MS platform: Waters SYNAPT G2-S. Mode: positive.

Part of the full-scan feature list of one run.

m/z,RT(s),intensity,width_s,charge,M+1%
387.138,429,8.0e3,29,1,23
803.272,429,7.4e3,15,-,-
467.221,429,3.5e3,15,-,-
301.140,429,3.0e3,24,-,-
250.176,429,2.7e3,15,-,-
105.069,429,2.5e3,20,-,-
287.094,429,2.4e3,24,-,-
591.308,433,1.4e4,20,-,-
357.275,433,1.1e4,17,-,-
172.975,433,4.1e3,33,-,-
513.262,436,1.0e4,20,-,-
355.260,441,2.6e4,20,-,-
368.276,441,1.3e4,17,-,-
449.247,453,3.7e3,16,-,-
350.251,457,2.5e3,23,-,-
316.319,464,5.4e3,16,-,-
139.987,464,2.5e3,175,-,-
161.131,477,8.8e3,20,-,-
337.102,481,4.3e4,12,-,-
307.185,481,4.1e3,16,-,-
359.238,485,2.8e4,12,1,17
332.329,489,3.2e3,20,1,19
235.167,505,7.1e3,20,-,-
365.133,513,7.1e4,12,1,19
269.207,517,6.3e3,20,-,-
335.217,517,5.6e3,12,-,-
421.228,517,4.1e3,20,-,-
335.123,520,7.0e4,15,1,19
279.191,520,3.7e3,20,-,-
317.206,520,2.9e3,20,-,-
301.139,525,5.6e4,16,-,-
228.230,537,2.4e3,16,-,-
375.247,541,1.0e4,12,1,23
313.211,541,9.4e3,15,-,-
463.298,541,6.3e3,15,-,-
309.201,548,5.0e3,15,1,16
577.513,553,4.6e3,32,1,46
603.529,553,3.7e3,36,1,44
297.238,557,2.9e4,16,1,16
341.263,557,2.0e4,16,1,21
429.314,557,1.8e4,23,-,-
385.289,557,1.6e4,16,-,-
473.341,557,1.3e4,16,-,-
517.365,557,3.7e3,28,-,-
173.077,565,7.5e3,273,-,-
311.253,570,4.7e4,15,1,16
355.279,570,1.2e4,20,1,21
170.095,570,5.3e3,79,1,20
215.124,570,3.0e3,268,1,19
226.950,570,2.5e3,80,-,-
337.232,573,2.9e4,20,-,-
325.269,584,1.0e4,16,-,-
413.320,593,7.0e3,16,-,-
369.295,593,6.7e3,16,-,-
457.345,593,4.5e3,16,-,-
550.623,601,3.8e3,20,1,46
229.140,625,4.2e3,268,-,-
393.294,636,2.7e4,13,1,25
413.263,636,9.3e3,16,1,25
441.293,667,3.3e3,28,1,34
610.178,730,3.5e3,11,1,47
685.427,769,3.5e3,11,1,43
663.447,769,2.4e3,15,-,-
217.103,790,5.4e3,268,-,-
829.716,797,3.9e3,16,1,61
122.096,797,2.7e3,12,-,-
118.086,801,1.9e4,13,-,-
124.086,801,1.4e4,252,-,-
603.529,801,5.3e3,63,1,37
230.139,801,5.3e3,15,-,-
577.513,801,4.6e3,130,1,46
216.921,801,3.1e3,15,-,-
103.955,801,3.1e3,28,-,-
194.116,801,2.9e3,17,-,-
165.112,801,2.4e3,17,-,-
101.949,810,4.6e3,13,-,-
115.957,813,5.6e3,16,-,-
113.963,825,1.7e4,39,1,5
137.987,833,1.0e4,47,1,8
